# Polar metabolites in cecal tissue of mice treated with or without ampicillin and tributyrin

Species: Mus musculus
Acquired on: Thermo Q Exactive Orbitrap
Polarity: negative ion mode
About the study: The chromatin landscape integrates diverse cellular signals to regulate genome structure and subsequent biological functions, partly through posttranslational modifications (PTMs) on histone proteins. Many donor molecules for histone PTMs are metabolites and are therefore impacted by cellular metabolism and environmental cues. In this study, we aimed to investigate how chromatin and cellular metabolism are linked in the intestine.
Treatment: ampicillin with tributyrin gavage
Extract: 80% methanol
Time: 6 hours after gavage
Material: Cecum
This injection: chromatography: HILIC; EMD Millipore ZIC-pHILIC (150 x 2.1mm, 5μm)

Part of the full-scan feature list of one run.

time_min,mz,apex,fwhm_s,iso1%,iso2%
2.84,582.377,2.4e5,9,-,-
2.84,633.401,2.3e5,9,-,-
2.84,448.174,2.3e5,7,-,-
2.84,621.364,2.1e5,9,-,-
2.84,664.420,2.1e5,7,-,-
2.84,635.380,2.0e5,7,-,-
2.84,593.406,2.0e5,9,-,-
2.84,641.463,2.0e5,7,-,-
2.84,611.379,1.8e5,9,-,-
2.84,492.310,1.8e5,9,-,-
2.84,475.267,1.6e5,9,-,-
2.84,495.261,1.5e5,18,-,-
2.84,490.330,1.4e5,9,-,-
2.84,493.317,1.4e5,11,-,-
2.84,509.312,1.4e5,11,-,-
2.84,535.312,1.3e5,9,-,-
2.84,548.263,1.3e5,7,-,-
2.84,650.403,1.3e5,7,-,-
2.84,503.339,1.2e5,7,-,-
2.84,519.333,1.2e5,9,-,-
2.84,649.287,1.2e5,7,-,-
2.84,553.339,1.2e5,9,-,-
2.84,653.390,1.2e5,11,-,-
2.84,537.344,1.1e5,12,-,-
2.84,550.316,1.1e5,7,-,-
2.84,447.312,1.1e5,12,-,-
2.84,497.349,8.7e4,7,-,-
2.84,639.447,8.6e4,7,-,-
2.84,534.357,8.1e4,7,-,-
2.87,436.283,4.7e5,7,16,-
2.87,154.087,4.4e5,7,-,-
2.87,172.098,4.4e5,7,-,-
2.87,188.039,4.3e5,7,-,-
2.87,182.046,4.3e5,5,-,-
2.87,138.020,4.0e5,9,-,-
2.87,329.233,3.9e5,11,21,-
2.87,270.125,3.8e5,7,-,-
2.87,236.093,3.8e5,7,15,-
2.87,375.185,3.6e5,7,18,-
2.87,343.213,3.3e5,7,18,-
2.87,131.071,3.3e5,7,-,-
2.87,287.612,2.9e5,7,27,-
2.87,311.223,2.9e5,7,26,-
2.87,87.045,2.9e5,9,-,-
2.87,288.620,2.9e5,7,-,-
2.87,225.017,2.9e5,5,-,-
2.87,190.054,2.8e5,5,-,-
2.87,157.087,2.7e5,7,-,-
2.87,241.072,2.6e5,9,-,-
2.87,360.239,2.4e5,5,-,-
2.87,233.039,2.4e5,7,-,-
2.87,409.236,2.4e5,9,23,15
2.87,322.123,2.4e5,7,-,-
2.87,215.093,2.2e5,7,-,-
2.87,297.134,2.0e5,7,-,-
2.87,216.070,2.0e5,5,-,-
2.87,200.129,2.0e5,7,-,-
2.87,261.134,1.7e5,7,-,-
2.87,101.061,1.7e5,7,-,-
2.87,327.218,1.7e5,9,24,-
2.87,91.022,1.6e5,9,-,-
2.87,369.228,1.6e5,7,-,-
2.87,343.140,1.6e5,7,-,-
2.87,72.987,1.5e5,9,-,-
2.87,68.996,1.5e5,7,-,-
2.87,228.160,1.4e5,5,-,-
2.87,377.197,1.4e5,7,-,-
2.87,175.098,1.4e5,7,-,-
2.87,173.082,1.4e5,9,-,-
2.87,175.061,1.4e5,7,-,-
2.87,201.077,1.4e5,7,-,-
2.87,186.114,1.3e5,9,-,-
2.87,331.249,1.3e5,7,-,-
2.87,186.078,1.3e5,9,-,-
2.87,185.082,1.3e5,7,-,-
2.87,189.113,1.2e5,7,-,-
2.87,214.145,1.2e5,12,-,-
2.87,314.115,1.2e5,7,-,-
2.87,280.123,1.2e5,7,-,-
2.87,234.081,1.2e5,5,-,-
2.87,285.207,1.1e5,5,-,-
2.87,127.077,1.1e5,7,-,-
2.87,291.138,1.1e5,9,-,-
2.87,345.228,1.1e5,7,-,-
2.87,405.224,1.1e5,5,-,-
2.87,255.088,1.1e5,9,-,-
2.87,249.078,1.1e5,7,-,-
2.87,393.195,1.0e5,7,-,-
2.87,391.180,1.0e5,5,-,-
2.87,199.098,1.0e5,7,-,-
2.87,229.108,9.8e4,9,-,-
2.87,110.025,9.6e4,9,-,-
2.87,114.038,9.0e4,7,-,-
2.87,218.086,8.7e4,7,-,-
2.87,203.129,8.4e4,7,-,-
2.87,204.124,8.3e4,7,-,-
2.87,149.061,8.3e4,5,-,-
2.87,243.124,8.3e4,12,-,-
2.87,217.108,8.1e4,9,-,-
2.87,216.124,8.0e4,5,-,-
2.87,407.174,7.9e4,5,-,-
2.87,273.171,7.9e4,5,-,-
2.87,327.182,7.7e4,5,-,-
2.87,61.008,7.6e4,12,-,-
2.87,162.023,7.6e4,7,-,-
2.87,213.077,7.5e4,9,-,-
2.87,262.644,7.2e4,7,-,-
2.87,325.202,7.1e4,7,-,-
2.87,283.061,6.9e4,7,-,-
2.87,275.150,6.6e4,7,-,-
2.87,158.028,6.5e4,5,-,-
2.87,216.088,6.3e4,9,-,-
2.87,140.072,6.0e4,7,-,-
2.87,203.093,6.0e4,9,-,-
2.87,225.113,5.7e4,9,-,-
2.87,287.124,5.7e4,9,-,-
2.87,185.028,5.6e4,7,-,-
2.87,409.190,5.6e4,5,-,-
2.87,347.244,5.5e4,7,-,-
2.87,99.009,5.5e4,20,-,-
2.87,227.093,5.5e4,7,-,-
2.87,309.207,5.4e4,7,-,-
2.87,152.072,5.2e4,9,-,-
2.87,241.108,5.1e4,11,-,-
2.87,373.169,5.0e4,7,-,-
2.87,367.213,5.0e4,7,-,-
2.87,697.213,5.0e5,7,-,-
2.87,579.323,4.9e5,7,-,-
2.87,449.327,4.6e5,9,-,-
2.87,645.495,4.5e5,7,31,-
2.87,570.343,4.3e5,9,36,-
2.87,460.284,4.0e5,7,39,-
2.87,450.299,3.8e5,7,-,-
2.87,466.294,3.7e5,7,30,-
2.87,793.439,3.6e5,9,-,-
2.87,507.223,3.2e5,7,-,-
2.87,511.274,3.1e5,7,-,-
2.87,562.317,3.0e5,7,-,-
2.87,456.243,2.9e5,7,-,-
2.87,482.120,2.9e5,9,-,-
2.87,457.235,2.8e5,9,-,-
2.87,496.304,2.6e5,9,-,-
2.87,467.242,2.5e5,9,-,-
2.87,608.356,2.4e5,9,-,-
2.87,456.261,2.4e5,7,-,-
2.87,468.248,2.1e5,7,-,-
2.87,606.341,1.9e5,9,-,-
2.87,625.360,1.9e5,7,-,-
2.87,544.268,1.8e5,7,-,-
2.87,497.167,1.8e5,7,-,-
2.87,490.248,1.8e5,5,-,-
2.87,458.259,1.8e5,9,-,-
2.87,663.266,1.7e5,7,-,-
2.87,623.345,1.7e5,7,-,-
2.87,688.324,1.6e5,5,-,-
2.87,474.263,1.5e5,9,-,-
2.87,451.219,1.5e5,7,-,-
2.87,594.342,1.5e5,7,-,-
2.87,449.203,1.4e5,5,-,-
2.87,636.387,1.4e5,7,-,-
2.87,598.374,1.4e5,9,-,-
2.87,445.296,1.4e5,7,-,-
2.87,580.362,1.3e5,9,-,-
2.87,539.359,1.3e5,11,-,-
2.87,578.347,1.3e5,9,-,-
2.87,593.188,1.1e5,7,-,-
2.87,506.258,1.0e5,7,-,-
2.90,149.001,4.9e5,7,-,-
2.90,241.120,1.3e5,7,-,-
2.90,127.001,1.0e5,7,-,-
2.90,206.082,9.4e4,7,-,-
2.90,184.098,6.9e4,7,-,-
2.90,170.082,6.7e4,18,-,-
2.90,226.109,6.6e4,7,-,-
2.90,311.090,6.1e4,7,-,-
2.90,179.012,5.7e4,5,-,-
2.90,233.103,5.5e4,7,-,-
2.90,435.251,5.2e4,9,-,-
2.90,572.339,5.0e5,7,-,-
2.90,517.229,4.5e5,7,-,-
2.90,519.245,2.6e5,9,-,-
2.90,550.296,2.5e5,7,-,-
2.90,520.268,2.2e5,7,-,-
2.90,494.362,1.6e5,9,-,-
2.90,565.251,1.5e5,9,-,-
2.90,581.272,1.1e5,5,-,-
2.93,128.035,2.4e5,34,-,-
2.93,114.936,1.1e5,14,-,-
2.93,143.035,6.9e4,22,-,-
2.93,116.935,5.4e4,24,-,-
2.93,672.470,1.7e5,73,-,-
2.93,697.482,1.4e5,115,-,-
2.93,776.601,7.3e4,9,-,-
2.93,654.301,5.7e4,7,-,-
2.93,606.410,5.6e4,20,-,-
2.96,657.487,5.5e4,15,-,-
2.99,61.008,1.2e5,5,-,-
2.99,135.971,8.6e4,64,-,-
2.99,84.991,7.7e4,31,-,-
2.99,96.970,6.1e4,29,-,-
